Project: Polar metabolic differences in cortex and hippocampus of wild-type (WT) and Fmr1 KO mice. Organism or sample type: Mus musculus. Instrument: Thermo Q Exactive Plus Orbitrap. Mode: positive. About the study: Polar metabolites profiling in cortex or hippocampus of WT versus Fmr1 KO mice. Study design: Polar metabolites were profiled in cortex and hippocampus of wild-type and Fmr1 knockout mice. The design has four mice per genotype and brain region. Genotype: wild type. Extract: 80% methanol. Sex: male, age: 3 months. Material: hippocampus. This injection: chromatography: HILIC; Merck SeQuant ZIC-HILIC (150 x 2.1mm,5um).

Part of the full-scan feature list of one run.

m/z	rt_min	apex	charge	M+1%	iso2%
483.274	1.44	2.1e5	1	34	-
489.313	1.44	2.0e5	-	-	-
73.715	1.44	1.5e5	-	-	-
75.608	1.44	1.4e5	-	-	-
531.407	1.44	1.2e5	-	-	-
512.415	1.44	1.2e5	-	-	-
558.379	1.44	1.1e5	-	-	-
544.457	1.44	1.1e5	-	-	-
900.560	1.44	1.1e5	-	-	-
647.459	1.44	1.1e5	-	-	-
515.328	1.44	1.0e5	-	-	-
473.318	1.44	1.0e5	-	-	-
571.429	1.44	9.8e4	2	109	-
549.416	1.44	9.8e4	-	-	-
503.654	1.44	9.6e4	-	-	-
892.653	1.44	9.5e4	-	-	-
87.615	1.44	9.2e4	-	-	-
659.480	1.44	9.2e4	-	-	-
98.618	1.44	9.1e4	-	-	-
722.502	1.44	8.4e4	-	-	-
90.282	1.44	8.2e4	-	-	-
556.442	1.44	7.7e4	-	-	-
702.212	1.44	7.2e4	-	-	-
808.665	1.44	6.9e4	-	-	-
723.512	1.44	6.6e4	-	-	-
637.970	1.44	5.6e4	-	-	-
368.388	1.46	5.7e5	1	35	-
501.285	1.46	4.8e5	-	-	-
499.269	1.46	4.8e5	1	38	-
518.311	1.46	4.1e5	1	27	-
147.080	1.46	3.5e5	-	-	-
424.451	1.46	3.5e5	1	26	-
340.357	1.46	3.5e5	1	25	-
614.385	1.46	3.4e5	1	26	-
452.482	1.46	3.1e5	1	31	-
702.437	1.46	3.0e5	2	60	-
605.550	1.46	3.0e5	1	39	-
386.341	1.46	2.6e5	1	31	-
724.450	1.46	2.6e5	2	78	-
517.280	1.46	2.4e5	1	25	-
427.251	1.46	2.3e5	-	-	-
442.404	1.46	2.1e5	-	-	-
189.112	1.46	2.0e5	-	-	-
516.426	1.46	1.9e5	-	-	-
371.101	1.46	1.7e5	-	-	-
546.342	1.46	1.6e5	-	-	-
679.449	1.46	1.3e5	-	-	-
354.373	1.46	1.2e5	-	-	-
499.333	1.46	1.1e5	-	-	-
760.513	1.46	1.1e5	-	-	-
460.294	1.46	1.1e5	-	-	-
87.839	1.46	1.0e5	-	-	-
518.329	1.46	1.0e5	3	92	-
610.184	1.46	1.0e5	-	-	-
497.253	1.46	9.3e4	-	-	-
384.383	1.46	8.0e4	-	-	-
354.336	1.46	7.8e4	-	-	-
84.725	1.46	7.2e4	-	-	-
840.574	1.48	7.2e5	1	44	17
326.341	1.48	5.0e5	1	20	-
658.411	1.48	3.9e5	2	63	-
636.398	1.48	3.6e5	2	61	-
480.514	1.48	3.3e5	1	36	-
470.435	1.48	3.3e5	1	40	-
592.372	1.48	2.8e5	2	58	-
806.572	1.48	2.4e5	1	42	-
758.569	1.48	1.9e5	1	54	-
748.526	1.48	1.6e5	-	-	-
818.589	1.48	1.5e5	-	-	-
372.293	1.48	1.5e5	-	-	-
768.477	1.48	1.4e5	-	-	-
776.557	1.48	1.2e5	-	-	-
526.333	1.48	1.1e5	-	-	-
662.572	1.48	1.1e5	-	-	-
223.063	1.48	1.1e5	-	-	-
488.394	1.48	1.1e5	-	-	-
380.337	1.48	1.0e5	-	-	-
515.263	1.48	8.5e4	-	-	-
438.467	1.48	8.4e4	-	-	-
653.544	1.48	8.0e4	-	-	-
828.691	1.48	7.5e4	-	-	-
411.287	1.48	7.3e4	-	-	-
416.267	1.48	6.9e4	-	-	-
782.568	1.51	5.7e5	1	42	16
505.411	1.51	5.3e5	1	39	-
773.944	1.51	4.6e5	2	109	-
300.253	1.51	3.5e5	1	19	-
732.554	1.51	3.4e5	1	34	-
592.324	1.51	3.2e5	1	30	-
339.289	1.51	2.8e5	-	-	-
810.600	1.51	2.6e5	1	56	-
341.305	1.51	2.5e5	-	-	-
706.538	1.51	2.4e5	1	34	-
746.463	1.51	2.3e5	2	62	-
703.574	1.51	2.1e5	1	37	-
548.347	1.51	2.0e5	2	45	-
768.553	1.51	2.0e5	1	52	-
940.497	1.51	1.8e5	2	92	-
984.555	1.51	1.5e5	-	-	-
692.918	1.51	1.3e5	2	72	-
424.363	1.51	1.2e5	-	-	-
468.389	1.51	1.1e5	-	-	-
710.518	1.51	9.9e4	-	-	-
437.302	1.51	9.5e4	-	-	-
967.530	1.51	8.4e4	-	-	-
84.509	1.51	8.2e4	-	-	-
790.488	1.51	7.7e4	-	-	-
81.618	1.51	7.4e4	-	-	-
699.245	1.53	5.4e5	1	35	-
421.317	1.53	4.5e5	1	30	-
243.185	1.53	2.3e5	-	-	-
570.359	1.53	2.1e5	2	65	-
729.589	1.53	2.1e5	-	-	-
614.886	1.53	2.1e5	2	42	-
786.600	1.53	1.5e5	1	47	-
319.284	1.53	1.1e5	-	-	-
336.310	1.53	1.1e5	-	-	-
513.248	1.53	1.1e5	-	-	-
694.464	1.53	1.0e5	-	-	-
764.938	1.53	9.4e4	-	-	-
226.912	1.53	8.8e4	-	-	-
666.433	1.56	1.5e5	-	-	-
638.402	1.56	9.9e4	-	-	-
250.051	1.58	9.2e4	-	-	-
508.545	1.60	5.5e5	1	44	-
536.576	1.60	3.6e5	1	48	-
494.529	1.60	1.7e5	1	41	-
254.248	1.60	1.2e5	-	-	-
928.005	1.60	1.2e5	2	103	-
873.647	1.60	6.4e4	-	-	-
454.155	1.63	5.2e5	-	-	-
204.087	1.63	4.3e5	-	-	-
522.560	1.63	3.2e5	1	36	-
73.137	1.63	2.3e5	-	-	-
73.025	1.63	1.9e5	-	-	-
313.273	1.63	1.8e5	-	-	-
891.659	1.63	1.2e5	-	-	-
310.310	1.63	1.1e5	-	-	-
336.326	1.63	1.1e5	-	-	-
214.071	1.63	9.6e4	-	-	-
756.633	1.63	7.3e4	-	-	-
712.599	1.63	7.0e4	-	-	-
271.282	1.63	6.4e4	-	-	-
299.258	1.65	2.2e5	-	-	-
918.484	1.65	2.0e5	-	-	-
378.266	1.65	1.6e5	-	-	-
282.279	1.65	1.4e5	-	-	-
610.334	1.65	1.4e5	-	-	-
314.269	1.65	1.2e5	-	-	-
432.238	1.65	1.1e5	-	-	-
288.199	1.65	9.1e4	-	-	-
369.351	1.65	9.0e4	-	-	-
337.273	1.65	7.1e4	-	-	-
415.211	1.68	3.9e5	1	33	-
550.592	1.68	2.1e5	1	49	-
385.273	1.68	1.8e5	-	-	-
102.165	1.68	1.0e5	-	-	-
179.034	1.68	9.5e4	-	-	-
283.263	1.68	9.3e4	-	-	-
328.321	1.68	8.9e4	-	-	-
272.258	1.70	7.2e5	1	19	-
263.200	1.70	5.2e5	-	-	-
270.279	1.70	3.8e5	-	-	-
348.201	1.70	3.3e5	-	-	-
281.247	1.70	2.7e5	-	-	-
253.216	1.70	2.5e5	-	-	-
910.487	1.70	2.1e5	2	76	-
546.524	1.70	1.5e5	-	-	-
872.644	1.70	1.3e5	-	-	-
303.231	1.70	1.2e5	-	-	-
545.343	1.70	9.8e4	-	-	-
313.237	1.70	9.4e4	-	-	-
167.034	1.70	9.2e4	-	-	-
610.371	1.70	9.2e4	-	-	-
583.324	1.72	5.8e5	1	36	-
304.175	1.72	4.8e5	-	-	-
295.226	1.72	2.4e5	-	-	-
267.195	1.72	1.9e5	-	-	-
918.986	1.72	1.9e5	-	-	-
860.314	1.72	1.7e5	-	-	-
526.293	1.72	1.5e5	-	-	-
502.291	1.72	1.5e5	-	-	-
277.216	1.72	1.3e5	-	-	-
812.654	1.72	1.0e5	-	-	-
235.206	1.72	1.0e5	-	-	-
102.221	1.72	1.0e5	-	-	-
453.368	1.72	9.8e4	-	-	-
896.769	1.72	8.5e4	-	-	-
286.237	1.75	4.5e5	-	-	-
603.292	1.75	2.6e5	1	35	-
297.242	1.75	2.0e5	-	-	-
256.227	1.75	1.9e5	-	-	-
236.113	1.75	1.4e5	-	-	-
480.308	1.75	1.1e5	-	-	-
281.174	1.75	9.3e4	-	-	-
537.366	1.75	9.2e4	-	-	-
127.112	1.75	8.6e4	-	-	-
225.185	1.75	8.0e4	-	-	-
256.263	1.77	4.2e5	-	-	-
482.324	1.77	3.5e5	1	27	-
621.303	1.77	3.1e5	1	28	-
345.274	1.77	3.0e5	-	-	-
571.286	1.77	3.0e5	-	-	-
601.334	1.77	2.8e5	1	30	-
242.248	1.77	2.7e5	-	-	-
326.163	1.77	2.7e5	-	-	-
279.231	1.77	2.6e5	-	-	-
526.314	1.77	2.5e5	-	-	-
494.324	1.77	2.0e5	-	-	-
332.279	1.77	1.9e5	-	-	-
159.065	1.77	1.7e5	-	-	-
295.190	1.77	1.7e5	-	-	-
318.191	1.77	1.6e5	-	-	-
287.149	1.77	1.3e5	-	-	-
191.179	1.77	1.2e5	-	-	-
376.234	1.77	1.1e5	-	-	-
249.184	1.77	1.1e5	-	-	-
241.180	1.77	1.0e5	-	-	-
249.148	1.77	9.5e4	-	-	-
239.201	1.77	9.1e4	-	-	-
123.117	1.79	4.1e5	-	-	-
244.227	1.79	3.8e5	-	-	-
184.073	1.79	3.7e5	-	-	-
271.154	1.79	3.4e5	-	-	-
274.165	1.79	3.2e5	-	-	-
149.096	1.79	3.0e5	-	-	-
544.339	1.79	2.9e5	-	-	-
99.081	1.79	2.9e5	-	-	-
352.248	1.79	2.6e5	-	-	-
933.507	1.79	2.6e5	1	65	-
209.154	1.79	2.5e5	-	-	-
454.292	1.79	2.3e5	-	-	-
149.132	1.79	2.2e5	-	-	-
362.277	1.79	2.1e5	-	-	-
265.143	1.79	2.0e5	-	-	-
269.211	1.79	1.9e5	-	-	-
271.226	1.79	1.8e5	-	-	-
400.342	1.79	1.7e5	-	-	-
267.159	1.79	1.7e5	-	-	-
788.615	1.79	1.7e5	1	50	-
567.376	1.79	1.6e5	-	-	-
163.075	1.79	1.6e5	-	-	-
175.148	1.79	1.5e5	-	-	-
311.185	1.79	1.3e5	-	-	-
265.179	1.79	1.3e5	-	-	-
263.149	1.79	1.1e5	-	-	-
351.180	1.79	1.1e5	-	-	-
219.174	1.79	1.0e5	-	-	-
581.308	1.79	1.0e5	-	-	-
309.206	1.79	1.0e5	-	-	-
298.274	1.79	9.3e4	-	-	-
334.222	1.79	9.0e4	-	-	-
383.217	1.79	8.7e4	-	-	-
194.085	1.82	7.5e5	-	-	-
185.111	1.82	5.5e5	-	-	-
240.232	1.82	5.3e5	1	15	-
449.348	1.82	5.0e5	1	37	-
214.216	1.82	4.7e5	-	-	-
299.200	1.82	3.9e5	-	-	-
179.107	1.82	3.7e5	-	-	-
125.096	1.82	3.7e5	-	-	-
320.206	1.82	2.8e5	-	-	-
135.117	1.82	2.7e5	-	-	-
195.102	1.82	2.7e5	-	-	-
247.133	1.82	2.4e5	-	-	-
239.164	1.82	2.4e5	-	-	-
105.070	1.82	2.3e5	-	-	-
335.185	1.82	2.3e5	-	-	-
233.153	1.82	1.9e5	-	-	-
221.153	1.82	1.8e5	-	-	-
288.180	1.82	1.7e5	-	-	-
269.174	1.82	1.6e5	-	-	-
253.180	1.82	1.6e5	-	-	-
332.207	1.82	1.6e5	-	-	-
223.169	1.82	1.6e5	-	-	-
169.122	1.82	1.6e5	-	-	-
239.128	1.82	1.5e5	-	-	-
334.186	1.82	1.4e5	-	-	-
302.196	1.82	1.3e5	-	-	-
211.169	1.82	1.2e5	-	-	-
175.112	1.82	1.2e5	-	-	-
226.216	1.82	1.1e5	-	-	-
269.138	1.82	1.1e5	-	-	-
268.227	1.82	1.1e5	-	-	-
596.355	1.82	1.1e5	-	-	-
380.227	1.82	1.1e5	-	-	-
221.117	1.82	1.1e5	-	-	-
300.289	1.82	1.1e5	-	-	-
315.180	1.82	1.0e5	-	-	-
283.190	1.82	9.8e4	-	-	-
573.303	1.82	9.4e4	-	-	-
143.107	1.82	9.2e4	-	-	-
203.143	1.82	8.8e4	-	-	-
304.212	1.82	7.7e4	-	-	-
272.185	1.84	6.6e5	-	-	-
195.138	1.84	6.4e5	-	-	-
272.222	1.84	3.7e5	-	-	-
279.093	1.84	3.6e5	-	-	-
235.133	1.84	3.3e5	-	-	-
172.116	1.84	2.7e5	-	-	-
127.075	1.84	2.7e5	-	-	-
237.148	1.84	2.5e5	-	-	-
151.148	1.84	2.3e5	-	-	-
85.065	1.84	2.2e5	-	-	-
165.127	1.84	1.9e5	-	-	-
372.310	1.84	1.8e5	-	-	-
251.164	1.84	1.7e5	-	-	-
331.204	1.84	1.7e5	-	-	-
309.228	1.84	1.6e5	-	-	-
167.070	1.84	1.6e5	-	-	-
167.143	1.84	1.6e5	-	-	-
193.159	1.84	1.6e5	-	-	-
235.169	1.84	1.5e5	-	-	-
161.096	1.84	1.5e5	-	-	-
172.169	1.84	1.5e5	-	-	-
237.185	1.84	1.4e5	-	-	-
83.086	1.84	1.3e5	-	-	-
219.123	1.84	1.3e5	-	-	-
258.116	1.84	1.3e5	-	-	-
251.200	1.84	1.3e5	-	-	-
520.337	1.84	1.1e5	-	-	-
111.081	1.87	7.3e5	-	-	-
205.122	1.87	5.2e5	-	-	-
230.248	1.87	3.9e5	-	-	-
171.102	1.87	3.3e5	-	-	-
109.065	1.87	3.3e5	-	-	-
254.211	1.87	3.3e5	-	-	-
107.086	1.87	3.2e5	-	-	-
181.122	1.87	2.9e5	-	-	-
151.112	1.87	2.7e5	-	-	-
225.148	1.87	2.3e5	-	-	-
334.113	1.87	2.0e5	-	-	-
219.138	1.87	1.8e5	-	-	-
183.138	1.87	1.8e5	-	-	-
209.117	1.87	1.7e5	-	-	-
260.149	1.87	1.7e5	-	-	-
555.292	1.87	1.7e5	-	-	-
161.132	1.87	1.6e5	-	-	-
285.169	1.87	1.5e5	-	-	-
95.050	1.87	1.2e5	-	-	-
300.217	1.87	1.1e5	-	-	-
301.165	1.87	1.1e5	-	-	-
335.254	1.87	1.0e5	-	-	-
207.123	1.87	1.0e5	-	-	-
203.107	1.87	1.0e5	-	-	-
191.107	1.87	9.9e4	-	-	-
276.180	1.87	9.4e4	-	-	-
392.227	1.87	7.7e4	-	-	-
137.096	1.89	5.2e5	-	-	-
99.044	1.89	5.0e5	-	-	-
141.091	1.89	4.7e5	-	-	-
408.162	1.89	4.0e5	-	-	-
139.112	1.89	4.0e5	-	-	-
139.075	1.89	3.5e5	-	-	-
149.060	1.89	3.1e5	-	-	-
167.107	1.89	3.0e5	-	-	-
107.049	1.89	2.7e5	-	-	-
177.127	1.89	2.5e5	-	-	-
325.248	1.89	2.0e5	-	-	-
191.143	1.89	1.9e5	-	-	-
476.306	1.89	1.9e5	-	-	-
179.143	1.89	1.9e5	-	-	-
262.165	1.89	1.9e5	-	-	-
197.154	1.89	1.8e5	-	-	-
468.308	1.89	1.7e5	-	-	-
207.138	1.89	1.7e5	-	-	-
292.175	1.89	1.6e5	-	-	-
520.313	1.89	1.5e5	-	-	-
137.132	1.89	1.5e5	-	-	-
215.128	1.89	1.4e5	-	-	-
129.091	1.89	1.4e5	-	-	-
241.143	1.89	1.3e5	-	-	-
83.050	1.89	1.2e5	-	-	-
181.086	1.89	1.1e5	-	-	-
212.201	1.89	1.1e5	-	-	-
257.138	1.89	8.8e4	-	-	-
121.101	1.91	6.9e5	-	-	-
228.196	1.91	6.3e5	1	16	-
119.086	1.91	5.7e5	-	-	-
101.060	1.91	5.6e5	-	-	-
165.091	1.91	3.5e5	-	-	-
211.133	1.91	3.3e5	-	-	-
153.091	1.91	3.3e5	-	-	-
336.201	1.91	3.2e5	-	-	-
193.122	1.91	3.0e5	-	-	-
301.216	1.91	2.9e5	-	-	-
200.164	1.91	2.5e5	-	-	-
352.233	1.91	2.2e5	-	-	-
934.009	1.91	2.2e5	-	-	-
370.295	1.91	2.2e5	-	-	-
278.160	1.91	2.1e5	-	-	-
93.070	1.91	2.1e5	-	-	-
157.086	1.91	2.0e5	-	-	-
281.196	1.91	2.0e5	-	-	-
147.117	1.91	1.9e5	-	-	-
328.233	1.91	1.8e5	-	-	-
371.326	1.91	1.8e5	-	-	-
253.143	1.91	1.7e5	-	-	-
214.180	1.91	1.7e5	-	-	-
201.127	1.91	1.5e5	-	-	-
